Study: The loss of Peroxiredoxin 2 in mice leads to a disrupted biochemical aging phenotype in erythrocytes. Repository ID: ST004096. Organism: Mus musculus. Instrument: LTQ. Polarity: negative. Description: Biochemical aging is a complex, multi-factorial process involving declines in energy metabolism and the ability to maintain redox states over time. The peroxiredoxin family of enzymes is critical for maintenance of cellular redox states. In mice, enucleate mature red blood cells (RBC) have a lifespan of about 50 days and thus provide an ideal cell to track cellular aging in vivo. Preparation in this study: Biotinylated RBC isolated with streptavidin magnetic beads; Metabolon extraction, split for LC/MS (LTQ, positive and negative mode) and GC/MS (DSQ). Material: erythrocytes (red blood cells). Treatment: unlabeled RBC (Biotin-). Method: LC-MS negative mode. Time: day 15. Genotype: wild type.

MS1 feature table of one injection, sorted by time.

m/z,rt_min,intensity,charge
244.6,2.62,2.6e3,-
252.2,2.62,1.4e3,-
418.5,2.63,1.6e3,-
194.2,2.64,4.5e3,-
434.5,2.64,1.4e3,-
267.1,2.66,2.3e3,-
286.9,2.67,4.3e3,-
316.7,2.67,3.0e3,-
261.0,2.67,1.8e3,-
471.3,2.67,1.2e4,1
225.2,2.67,2.9e3,-
490.3,2.67,1.6e3,-
301.2,2.68,1.6e3,-
144.4,2.69,3.9e3,-
187.1,2.70,1.2e4,-
237.1,2.70,2.6e3,-
326.8,2.70,1.4e3,-
421.0,2.70,1.4e3,-
249.1,2.71,1.4e3,-
250.2,2.72,1.7e3,-
258.9,2.72,1.6e3,-
723.3,2.72,1.4e3,-
367.1,2.73,2.3e3,-
238.1,2.73,4.9e3,-
203.1,2.73,4.7e3,-
250.9,2.73,2.4e3,-
268.0,2.73,1.3e3,-
460.2,2.74,2.9e3,1
401.0,2.74,1.7e3,-
202.3,2.74,1.6e3,-
356.8,2.74,1.5e3,-
325.1,2.74,1.4e3,-
312.9,2.75,1.7e3,-
177.1,2.76,5.7e3,-
338.9,2.76,1.6e3,-
334.7,2.77,2.3e3,-
244.3,2.77,1.9e3,-
350.6,2.77,1.6e3,-
132.3,2.77,3.7e3,-
191.2,2.78,3.3e3,-
192.1,2.78,1.7e3,-
301.1,2.79,1.8e3,-
312.5,2.80,2.5e3,-
272.9,2.80,1.7e3,-
515.3,2.81,9.3e3,1
413.3,2.81,4.3e3,-
414.3,2.81,2.3e3,-
540.0,2.81,1.9e3,-
329.2,2.81,1.5e3,-
327.2,2.81,1.4e3,-
268.4,2.82,1.4e3,-
266.6,2.83,2.0e3,-
300.8,2.83,1.7e3,-
544.0,2.83,1.3e3,-
461.7,2.84,1.4e3,1
388.6,2.84,1.4e3,-
344.4,2.84,1.3e3,-
574.3,2.85,1.6e3,-
221.1,2.85,1.6e3,-
328.1,2.85,1.4e3,-
309.1,2.85,1.3e3,-
281.3,2.86,9.7e3,-
243.1,2.86,4.2e3,-
328.9,2.86,2.3e3,-
228.4,2.87,3.9e3,-
223.0,2.88,9.2e3,1
316.8,2.88,3.6e3,-
330.7,2.88,2.3e3,-
365.5,2.88,2.0e3,-
144.4,2.89,4.4e3,-
272.5,2.89,1.8e3,-
222.2,2.89,1.7e3,-
419.1,2.89,1.2e4,-
494.7,2.89,6.0e3,-
495.8,2.89,3.3e3,-
496.8,2.89,1.9e3,-
502.9,2.89,1.8e3,-
371.2,2.89,1.8e3,-
288.5,2.89,1.6e3,-
259.1,2.90,1.5e4,-
245.9,2.90,1.5e4,1
421.1,2.90,1.0e4,1
236.0,2.90,9.3e3,1
420.2,2.90,5.6e3,-
257.3,2.90,3.5e3,-
640.0,2.90,3.4e3,1
820.9,2.90,3.3e3,-
238.0,2.90,3.2e3,-
822.9,2.90,2.3e3,1
339.3,2.90,2.2e3,-
263.0,2.90,1.9e3,-
160.3,2.90,1.8e3,-
641.9,2.91,3.6e3,1
156.4,2.91,2.6e3,-
301.1,2.91,2.3e3,-
818.9,2.91,1.9e3,-
437.1,2.91,1.3e3,-
178.2,2.92,1.2e4,-
282.1,2.92,9.8e3,-
435.1,2.92,2.2e3,-
